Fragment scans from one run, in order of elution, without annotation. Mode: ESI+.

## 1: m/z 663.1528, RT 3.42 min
159.0309 21
175.1209 3
291.0819 100
300.8493 3
395.0611 4
517.9741 3
536.9551 3
551.3565 4
607.4234 7

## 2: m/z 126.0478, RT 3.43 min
40.0078 50
43.0715 43
44.9397 43
49.8977 43
53.0421 43
55.0870 43
59.0636 43
62.0158 43
62.9311 43
66.9442 43
67.9275 43
73.0174 43
75.9426 43
78.0377 100
80.0518 100
81.0482 100
82.0597 50
83.0544 43
84.0822 43
84.9958 100
109.0395 50
112.9989 50

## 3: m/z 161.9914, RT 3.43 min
42.0338 12
43.0181 28
44.0473 12
47.0758 12
54.0365 14
56.0498 14
58.0677 14
60.0843 28
80.0530 28
85.0321 14
93.0518 14
102.0950 28
103.0400 41
107.0600 28
117.0441 14
117.9978 28
120.0493 14
133.0662 14
134.0732 100
135.0562 14
141.1617 14
145.0553 14

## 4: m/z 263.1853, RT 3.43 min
80.0518 50
86.1006 25
87.0408 25
96.0747 25
96.9860 25
98.9753 25
101.0115 50
104.9936 100
115.0232 50
117.0259 25
119.0597 25
134.0618 25
143.0381 25
144.0011 25
162.9305 25
165.0325 21
168.9406 21
173.0460 21
198.9353 25
199.1157 25
232.0878 75
245.1093 25

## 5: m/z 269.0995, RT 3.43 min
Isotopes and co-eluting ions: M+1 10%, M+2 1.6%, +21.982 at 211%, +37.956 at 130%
137.0512 100

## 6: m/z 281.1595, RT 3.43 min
119.0398 2
137.0495 100
150.0278 2
198.9829 3

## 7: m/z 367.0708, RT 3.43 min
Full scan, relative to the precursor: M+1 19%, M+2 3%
59.0604 7
94.9950 3
98.9822 13
99.0969 17
103.8476 3
127.1006 3
137.0495 34
145.0435 3
149.0328 3
162.2102 3
172.0233 3
175.0000 13
176.1527 7
190.0999 3
193.0058 3
198.9868 3
203.9337 3
220.9628 3
235.0194 100
288.8946 7
307.1737 7
308.2115 7

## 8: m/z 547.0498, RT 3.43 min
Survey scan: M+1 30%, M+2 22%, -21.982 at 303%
57.0601 33
98.9766 33
111.0977 33
119.8769 33
174.9963 33
193.0117 33
235.0237 100
257.0129 33
268.1161 33
269.0880 33
279.1088 33
328.9942 33
331.2540 33
333.0007 100
354.9788 33
370.9677 33
372.9708 33
390.0685 33
405.0114 33
415.0023 33
424.9992 33
483.0453 67

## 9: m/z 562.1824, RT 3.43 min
60.0615 50
133.0905 50
137.0479 50
150.9778 50
160.0303 50
160.1850 50
161.0453 50
192.2159 100
203.1758 50
204.9142 50
217.0818 50
243.7712 50
246.2482 50
291.0844 100
292.0730 50
294.0844 50
300.0381 50
300.7469 50
301.7470 50
319.0877 50
380.9463 50
413.9437 50

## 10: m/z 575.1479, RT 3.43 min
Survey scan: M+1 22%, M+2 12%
55.9782 2
60.9919 2
67.0535 2
83.0929 2
109.1011 2
123.1190 2
175.0019 5
202.8454 2
237.2286 2
256.9769 5
265.2565 5
291.0340 2
292.0779 2
297.2888 2
306.1007 2
307.0505 100
372.9518 2
380.8476 2
381.8493 5
388.1447 2
414.9766 5
470.9462 11

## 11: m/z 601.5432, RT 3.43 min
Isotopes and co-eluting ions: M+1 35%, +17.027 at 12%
160.9294 20
260.0340 20
295.1796 20
307.0653 100
325.0677 20
376.4120 20
415.9677 20
416.3576 40
431.9080 20
448.3264 20
454.9538 20
488.9442 20
495.3230 20
496.8787 20
512.8469 20
512.9615 40
516.8680 20
539.9750 20
564.2045 20
575.5237 40
581.7745 20
587.7728 20

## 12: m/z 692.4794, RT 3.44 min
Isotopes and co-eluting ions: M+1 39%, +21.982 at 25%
184.0853 50
213.9767 25
237.1983 25
269.2564 25
274.9289 25
351.7215 25
384.7410 25
422.3350 25
427.3840 25
440.7115 21
445.7235 21
451.8804 21
452.2928 21
498.7350 25
530.1608 21
581.8050 25
606.8070 25
608.3312 25
620.4431 25
678.7888 25
682.1910 25
692.4816 100

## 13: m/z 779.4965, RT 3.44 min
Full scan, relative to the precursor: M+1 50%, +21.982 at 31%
139.8973 14
184.0795 42
263.0546 14
286.8130 14
316.1498 14
534.8112 14
543.1015 14
553.8408 12
558.6104 12
563.9008 12
567.9227 12
570.5917 12
570.8738 12
574.3881 12
576.1982 12
600.4263 14
692.4927 28
701.5161 42
724.0010 14
735.4889 14
737.6516 14
779.5014 100

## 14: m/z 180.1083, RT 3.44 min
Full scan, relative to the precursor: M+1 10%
45.0358 7
47.9115 7
56.9656 67
57.0728 14
76.0234 7
77.0451 7
80.0467 7
89.0583 7
92.0526 7
93.0585 35
94.0712 7
102.9743 7
103.8675 7
107.0759 7
108.0846 100
120.0892 7
134.1023 21
135.1051 14
137.1086 7
164.0840 14
165.0829 14
180.1083 48

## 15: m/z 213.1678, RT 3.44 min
98.9821 50
108.0846 50
109.0657 50
111.0813 50
119.0519 50
139.9170 50
149.0532 43
151.0225 43
152.1091 43
152.8223 43
153.1647 43
154.1315 50
155.0769 43
157.1048 43
157.8915 43
158.9156 50
165.0847 100
170.0858 50
180.1083 50
185.0569 50
195.0807 50
206.9570 50

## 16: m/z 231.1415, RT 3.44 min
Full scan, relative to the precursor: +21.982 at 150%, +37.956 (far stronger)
41.0383 20
69.0754 40
72.0478 20
77.9296 20
81.0443 20
86.1005 100
98.9765 20
104.9388 20
150.0999 20
154.9352 40
158.9244 17
159.1034 17
160.0941 17
160.9113 17
162.0328 17
162.1796 17
164.8771 17
165.8765 17
167.8389 17
167.9773 17
185.0530 20
196.9736 20

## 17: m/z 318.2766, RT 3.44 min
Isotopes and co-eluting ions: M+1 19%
46.9813 20
54.9879 20
56.9667 20
72.9548 20
80.9406 20
83.9829 20
85.0320 60
86.0627 20
88.0770 20
98.9793 60
113.0630 20
162.1670 20
162.8317 20
175.0333 20
192.9177 20
196.9538 20
207.0055 20
211.0488 20
256.9720 100
257.9891 40
300.2666 60
318.2770 80

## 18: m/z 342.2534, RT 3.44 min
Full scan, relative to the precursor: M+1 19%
70.0647 12
73.0773 8
74.0997 15
86.0992 8
86.9503 4
98.9765 35
103.0385 4
137.0510 19
153.9240 4
154.9334 4
172.9441 4
183.1576 12
196.0890 4
198.9826 15
214.9581 8
215.9545 8
224.8926 4
240.9944 100
243.0013 8
259.0104 12
283.0219 8
318.2820 8

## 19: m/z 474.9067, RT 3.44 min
98.9765 11
115.0486 11
127.1021 11
137.0477 11
147.1224 11
147.8580 11
207.0641 11
215.9628 23
241.0009 23
256.9720 100
259.9408 11
317.0922 10
317.9236 10
318.1040 11
318.9392 10
347.8809 11
354.9386 11
414.9789 23
416.9653 11
441.8210 11
446.1295 11
456.5133 11

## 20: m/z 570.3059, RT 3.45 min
60.0603 33
82.9967 33
94.9032 33
108.8912 33
137.0543 33
159.1265 33
236.1408 33
256.9720 67
297.1891 33
322.6570 33
323.3390 33
327.0517 33
342.2031 33
349.7130 33
354.8592 33
360.2511 33
385.2838 100
402.9940 33
414.9761 33
415.1823 33
429.1198 33
439.2842 33

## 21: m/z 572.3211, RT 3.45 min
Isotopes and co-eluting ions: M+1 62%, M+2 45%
89.0610 20
93.1276 20
174.9645 20
256.9653 20
321.0233 20
334.7131 20
335.3227 20
380.8800 20
385.2755 20
387.3140 40
403.3044 20
413.7288 20
414.9704 100
422.4876 20
426.3324 20
432.9829 20
434.3467 20
452.8633 40
470.9151 60
474.6768 20
485.7357 20
519.8239 20

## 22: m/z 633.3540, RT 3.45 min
149.0309 33
163.0703 33
171.9568 33
181.1168 33
184.0831 33
184.9250 33
194.1710 33
206.9367 33
207.1329 33
208.1840 33
256.9788 33
258.1516 33
265.2974 33
276.3308 33
282.1856 33
356.1841 100
378.2679 67
455.2650 67
473.2755 67
484.7822 67
526.3939 67
597.1173 67

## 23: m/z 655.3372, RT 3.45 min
89.0610 29
133.0919 29
178.0264 14
178.8092 14
184.0927 14
187.0755 14
190.0009 14
196.7941 14
201.9614 14
206.2177 14
210.1881 14
219.9609 14
225.7449 14
236.0998 14
238.0429 14
241.8351 14
414.9789 43
526.8808 29
570.8832 29
572.9736 29
614.8889 29
655.3373 100

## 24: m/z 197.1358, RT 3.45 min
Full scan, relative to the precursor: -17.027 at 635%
41.9736 4
44.0510 4
45.0330 3
46.0458 3
56.9667 7
69.0474 4
70.9604 7
72.9368 4
82.0443 4
91.0374 4
100.0518 4
110.0380 14
111.9866 4
113.9464 4
134.0990 7
135.0381 35
137.9145 3
138.0399 3
142.9370 4
152.0623 100
153.0656 4
179.1288 4

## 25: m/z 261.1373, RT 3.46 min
40.0638 7
57.0335 7
58.9804 7
60.0843 7
76.0467 7
85.0281 85
86.0327 43
97.0080 7
98.9779 100
99.9801 13
101.0114 13
102.0565 7
102.9700 26
132.0143 20
137.0494 13
140.0068 7
141.0414 13
144.9232 7
152.0605 7
154.9142 7
198.0975 13
226.1018 13

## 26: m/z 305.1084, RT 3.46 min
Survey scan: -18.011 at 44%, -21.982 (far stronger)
52.9622 5
53.9982 5
72.0848 5
82.0303 10
98.9821 5
112.0952 5
112.9763 5
133.0903 5
134.9156 5
136.0656 100
146.9162 5
148.0512 5
161.1824 5
169.9099 5
179.0668 5
179.8952 5
185.2137 5
189.8014 5
200.9640 5
213.0954 5
216.9925 5
234.1259 5

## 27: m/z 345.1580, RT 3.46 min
57.0643 25
59.0657 25
73.0737 25
84.9322 25
96.0677 50
98.9737 25
104.9935 50
130.9363 50
136.0788 100
157.1559 25
182.0827 25
198.9826 50
199.9771 50
200.9461 25
206.1188 25
218.9511 75
240.0158 25
242.0187 25
243.9948 25
256.9540 25
273.7391 25
289.9629 25

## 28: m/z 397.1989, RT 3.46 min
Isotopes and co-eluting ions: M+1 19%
80.9507 3
84.0847 9
85.0657 3
98.9779 3
100.0757 6
119.0365 3
127.0878 3
129.1047 69
137.0494 100
180.9807 6
200.2256 3
209.0853 3
222.1213 3
230.8474 3
256.9720 15
269.0946 3
307.0206 3
312.9267 3
314.9486 3
315.0634 3
322.2633 3
334.9677 3

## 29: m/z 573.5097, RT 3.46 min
43.9792 33
56.0486 33
106.1356 33
129.0999 33
137.0461 67
145.1686 33
156.8337 33
228.1796 33
256.9720 100
280.0249 33
351.0230 33
352.1693 33
383.2975 33
388.2937 33
414.9618 67
415.9644 67
428.9160 67
467.4054 33
470.9182 33
471.9312 33
472.9301 33
573.5053 67

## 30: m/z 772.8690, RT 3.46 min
86.0028 50
123.9374 50
151.9081 50
211.0774 50
243.9794 50
256.9608 50
310.1138 50
478.9178 50
482.0754 50
503.7686 50
529.1284 43
530.9694 43
531.6530 43
568.3843 50
573.4985 50
573.9395 100
627.3224 50
684.8062 50
694.7311 50
728.8561 50
764.3857 50
766.1469 50

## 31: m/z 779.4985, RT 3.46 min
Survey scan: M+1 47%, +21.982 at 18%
157.1806 8
174.9608 8
184.0793 16
215.9875 8
278.8268 8
287.7702 8
329.0320 8
338.0794 8
340.2898 8
347.6896 8
357.2379 8
433.2227 8
453.9526 8
462.9860 8
500.9558 8
536.5182 16
546.2495 8
603.1111 8
655.8879 8
656.5827 8
701.5375 16
779.4966 100

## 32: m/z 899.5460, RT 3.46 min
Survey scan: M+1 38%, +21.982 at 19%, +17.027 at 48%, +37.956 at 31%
53.9848 33
177.1630 33
184.0431 33
247.1330 33
290.3388 33
319.2756 33
335.3845 33
341.9614 33
369.3936 33
381.7335 33
398.9950 33
406.6586 67
411.0461 33
464.0752 33
485.3889 33
561.8429 33
573.5020 67
612.2224 33
681.3865 33
701.5301 67
735.4918 33
779.4769 100

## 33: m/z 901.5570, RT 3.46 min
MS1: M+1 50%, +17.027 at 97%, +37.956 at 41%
133.8307 17
182.8971 17
329.0524 17
380.2988 17
400.8105 17
524.2679 17
536.4629 17
573.4885 17
574.4918 17
575.5231 100
601.2592 17
619.9628 17
624.5096 17
640.9438 17
659.2466 17
665.8193 17
674.5474 17
704.8469 17
723.9018 17
788.3341 17
810.7660 17
839.6953 17

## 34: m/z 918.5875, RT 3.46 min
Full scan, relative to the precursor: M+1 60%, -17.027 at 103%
100.8702 17
102.1346 17
233.1700 17
240.1247 17
247.9445 17
258.8905 17
278.6931 17
280.9051 17
292.9115 17
301.8956 17
305.9872 17
317.1697 17
318.7987 17
386.9048 17
393.7293 17
429.1984 17
429.7168 17
431.7410 17
491.2802 17
548.8837 17
574.4986 17
575.5197 100

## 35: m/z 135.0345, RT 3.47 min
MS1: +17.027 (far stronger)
41.0023 43
43.0060 50
44.9557 43
51.0167 43
52.0204 43
53.0400 43
53.9920 43
58.0730 43
62.0622 43
63.0236 43
63.9339 43
65.0138 100
66.0354 43
68.0398 43
68.9797 43
74.0754 43
74.9379 43
76.0663 43
77.0463 50
79.8719 43
80.0278 43
93.0476 50

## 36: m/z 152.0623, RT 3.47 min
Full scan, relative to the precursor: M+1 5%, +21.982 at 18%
43.0290 5
55.0306 5
80.0265 3
82.0418 5
107.0381 4
109.0540 3
110.0380 41
134.0502 3
135.0348 100
152.0622 11

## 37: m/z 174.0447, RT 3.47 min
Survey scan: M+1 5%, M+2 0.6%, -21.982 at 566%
42.0355 4
55.0275 8
60.0538 4
62.9756 4
68.0525 8
71.0706 4
72.0824 4
80.0265 8
81.0329 4
82.0430 4
84.0447 4
103.9778 4
109.0496 4
110.0380 50
128.1101 8
130.0693 46
134.0453 4
135.0331 100
145.0805 8
150.8153 4
152.0639 16
157.0819 8

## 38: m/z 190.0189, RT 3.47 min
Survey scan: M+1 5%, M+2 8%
42.0000 43
55.0442 50
58.9750 50
61.9670 50
72.0848 50
78.0053 50
81.0127 43
81.9705 43
118.0740 50
127.8700 43
128.0544 100
131.0842 43
136.0656 43
145.0805 100
145.9638 50
146.9979 100
153.1751 50
155.0699 50
156.0637 50
157.9144 50
173.0716 100
182.8876 50

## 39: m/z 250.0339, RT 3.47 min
44.0603 8
54.9868 16
56.9645 8
88.0202 8
98.9765 64
99.0884 8
101.0622 24
104.9099 8
110.0380 8
135.0331 16
136.0705 8
147.0013 16
152.0587 69
154.1001 8
172.0028 8
190.0086 100
200.0267 8
207.1086 8
208.0237 8
215.0219 8
217.0711 8
236.9621 16

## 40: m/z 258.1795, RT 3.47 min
60.0832 3
69.0696 3
71.9548 3
85.0306 33
98.9779 100
99.9815 7
112.9255 3
157.0185 3
172.9441 3
189.0393 3
240.9878 3

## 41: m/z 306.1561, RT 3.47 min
46.0258 14
66.0399 14
73.0677 14
85.0332 28
98.9779 56
100.0448 14
106.9712 14
112.9419 14
130.0453 14
132.0837 14
142.0546 14
155.1049 14
157.0220 14
159.1016 100
182.8116 14
186.1309 14
189.1146 14
198.2102 14
203.1614 14
206.9589 28
219.1154 28
220.9770 28

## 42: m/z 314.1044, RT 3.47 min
97.0329 5
136.0639 11
137.0510 100

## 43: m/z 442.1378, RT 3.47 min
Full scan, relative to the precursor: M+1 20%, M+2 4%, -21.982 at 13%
70.0671 4
97.0329 2
136.0623 7
137.0510 18
158.0574 2
159.0307 66
162.2064 2
164.0552 2
169.8860 2
174.0455 100
175.0983 2
177.0414 2
178.1389 2
185.8990 2
214.9642 4
218.2695 2
221.2696 2
238.9088 2
256.9720 11
258.9764 7
291.0839 23
400.9961 4

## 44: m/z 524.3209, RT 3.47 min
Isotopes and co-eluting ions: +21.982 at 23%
64.0036 4
77.9147 4
95.0853 4
97.1035 8
109.0877 4
125.0978 4
136.0017 4
137.0460 4
139.1633 8
159.0289 4
163.1564 4
174.0473 12
188.8210 4
251.1902 4
260.0699 4
265.2561 8
291.0815 4
308.9368 8
339.3027 100
352.2958 8
438.9807 8
519.8910 8

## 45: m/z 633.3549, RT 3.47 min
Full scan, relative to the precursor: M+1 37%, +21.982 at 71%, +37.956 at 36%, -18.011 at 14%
100.0349 20
128.1228 20
213.1835 20
287.1554 40
314.8064 20
339.2975 100
347.6581 20
355.9772 20
356.1893 20
374.1790 20
406.7577 20
438.2449 20
455.2589 60
456.6723 20
466.0208 20
473.2570 20
513.8969 20
544.2968 20
552.7128 20
572.9667 20
610.1063 20
613.9307 20

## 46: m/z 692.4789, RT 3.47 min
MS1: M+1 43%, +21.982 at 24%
64.0429 33
137.9722 33
175.0146 33
177.0265 33
184.0774 100
191.9351 33
205.2641 33
223.2768 33
243.9552 33
245.1420 33
290.7267 33
300.0450 33
305.9380 33
363.2126 33
387.3167 33
395.2309 33
399.7701 33
404.0836 33
407.0468 33
415.3368 33
428.8024 33
692.4879 100

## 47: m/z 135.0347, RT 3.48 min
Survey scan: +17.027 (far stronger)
41.0284 21
43.0281 21
45.0292 21
45.9143 21
50.0298 25
53.0154 50
55.0275 21
65.0149 25
65.9680 21
67.0419 21
68.0166 21
68.9703 21
69.9753 21
71.0741 21
72.0776 21
72.9608 21
80.0265 75
82.0532 25
84.0834 100
93.0137 50
107.0570 25
127.1575 25

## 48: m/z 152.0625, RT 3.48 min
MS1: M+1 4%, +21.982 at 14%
43.0300 6
55.0296 5
80.0253 4
82.0418 6
93.0096 2
107.0381 4
109.0540 3
110.0380 48
134.0502 3
135.0348 100
152.0622 12

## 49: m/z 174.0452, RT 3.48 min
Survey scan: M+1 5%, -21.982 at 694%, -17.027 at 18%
55.0316 5
80.0240 8
82.0379 5
93.0083 4
107.0381 5
109.0540 4
110.0395 31
130.0677 6
134.0502 2
135.0348 100
152.0605 11

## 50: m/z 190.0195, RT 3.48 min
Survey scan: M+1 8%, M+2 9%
59.8992 43
62.9410 43
67.0304 43
69.0684 43
72.0883 50
74.9319 43
80.0139 43
86.0327 43
98.9793 100
106.9741 50
112.9658 50
117.0622 43
118.0694 100
130.8944 50
131.0617 100
132.0272 50
134.0665 100
145.0805 50
145.9179 50
146.9962 50
172.0913 50
172.8757 50

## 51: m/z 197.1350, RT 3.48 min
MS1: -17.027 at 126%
46.0668 6
110.0380 17
135.0331 50
152.0605 100

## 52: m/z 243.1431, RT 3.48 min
41.0392 21
42.0447 7
54.9868 7
56.0486 14
69.0731 14
76.0369 7
84.0486 90
86.0992 100
93.0747 7
98.9765 78
100.9789 21
102.9728 14
110.0321 14
111.0042 7
113.0495 7
121.9831 7
129.0759 14
132.1064 14
134.1071 7
135.0348 28
140.9612 7
152.0622 95

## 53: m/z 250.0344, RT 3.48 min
43.0180 3
54.9795 3
55.9792 3
56.9656 6
59.0452 3
70.0141 3
71.9536 3
82.0672 3
84.0409 3
86.0953 3
98.9793 64
99.0954 11
101.0594 6
110.0675 3
111.9732 3
135.0315 6
147.0013 8
152.0587 22
172.0065 6
190.0105 100
208.0278 8
250.0311 6

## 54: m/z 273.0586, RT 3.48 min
50.9003 14
56.0528 28
83.0889 28
98.9793 28
104.0753 71
122.0825 57
130.8944 14
141.0731 14
152.0605 100
154.9351 14
171.9770 14
172.9034 28
181.9878 12
186.9812 14
190.0163 28
190.9162 28
191.0192 14
196.9498 14
208.0156 14
212.9312 28
213.9928 14
214.9684 14

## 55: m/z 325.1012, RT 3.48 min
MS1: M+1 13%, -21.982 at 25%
98.9779 5
174.0455 100
198.9826 9
242.9881 7

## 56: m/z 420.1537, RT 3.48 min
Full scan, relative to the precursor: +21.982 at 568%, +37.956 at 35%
71.0694 3
81.0101 3
98.9751 3
129.8706 3
136.0689 6
137.0510 100
152.0639 27
174.0436 47
187.9318 3
198.9865 6
208.2549 3
215.0755 3
216.9841 3
242.9947 6
247.8846 3
256.9697 2
260.9568 3
268.1065 6
269.1199 6
340.2145 3
379.0226 6
387.6956 3

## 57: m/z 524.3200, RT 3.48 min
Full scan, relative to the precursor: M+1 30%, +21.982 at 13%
86.9044 3
95.0853 3
121.1124 3
135.1197 5
137.0477 5
173.0309 3
339.2975 100
438.9807 3

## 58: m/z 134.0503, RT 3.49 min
41.0167 43
43.0226 43
45.9086 43
46.9312 43
48.0771 43
49.9582 43
50.0626 43
52.9469 43
58.9977 100
59.9819 50
60.9633 43
64.9039 43
66.9464 43
70.0553 43
70.9107 43
71.0718 43
72.8960 43
73.0629 43
73.9533 43
88.0255 100
116.0760 50
123.9686 50

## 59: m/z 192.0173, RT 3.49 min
40.9654 100
42.0592 25
63.9373 21
65.8904 21
66.0194 21
69.0777 21
69.9460 21
70.0706 21
72.0060 21
72.8744 25
81.0317 25
83.0005 25
91.0548 25
115.0140 21
119.0519 50
120.8542 21
124.0234 21
125.9749 21
129.0551 21
132.0482 25
169.1578 25
179.9442 25

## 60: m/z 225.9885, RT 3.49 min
46.0668 14
58.9815 14
64.9198 14
74.0984 14
74.9306 14
79.0602 14
83.0018 28
84.0022 55
85.9076 14
86.1227 14
98.8898 14
101.0114 28
102.0139 41
102.9700 100
107.0570 14
110.0646 14
111.0102 41
112.0104 14
120.0614 28
121.0320 14
122.9973 28
124.0312 28

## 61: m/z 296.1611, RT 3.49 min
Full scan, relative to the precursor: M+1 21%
46.0706 10
59.0366 5
60.0799 5
85.0306 100
98.9695 5
109.0701 10
112.0119 5
135.0430 20
137.9904 5
140.1482 10
144.1071 5
145.1381 5
149.0257 15
153.0534 5
196.0870 5
201.9254 5
213.9990 5
236.0544 5
237.0811 5
248.7572 5
258.9922 5
262.9243 5

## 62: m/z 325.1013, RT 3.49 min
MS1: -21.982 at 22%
98.9765 5
174.0436 100
198.9885 5
242.9947 3

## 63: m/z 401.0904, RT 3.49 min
95.0428 6
98.9821 12
107.9239 6
130.0629 6
137.0510 12
153.8821 6
159.0591 6
165.0864 6
170.9116 6
172.1116 6
174.0455 100
183.0435 6
184.0755 6
190.0086 12
198.9766 6
214.9601 6
217.7508 6
240.9660 6
250.0378 30
256.9810 24
258.9809 12
341.0601 30

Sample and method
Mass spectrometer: ABI Sciex 6600 TripleTOF
Run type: pooled QC
Run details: sample source: MCF-7 cell; treatment: quality control; material: Breast cancer cells; chromatography: Reversed phase; ACQUITY UPLC BEH Amide (100 x 2.1mm,1.7um)
Project: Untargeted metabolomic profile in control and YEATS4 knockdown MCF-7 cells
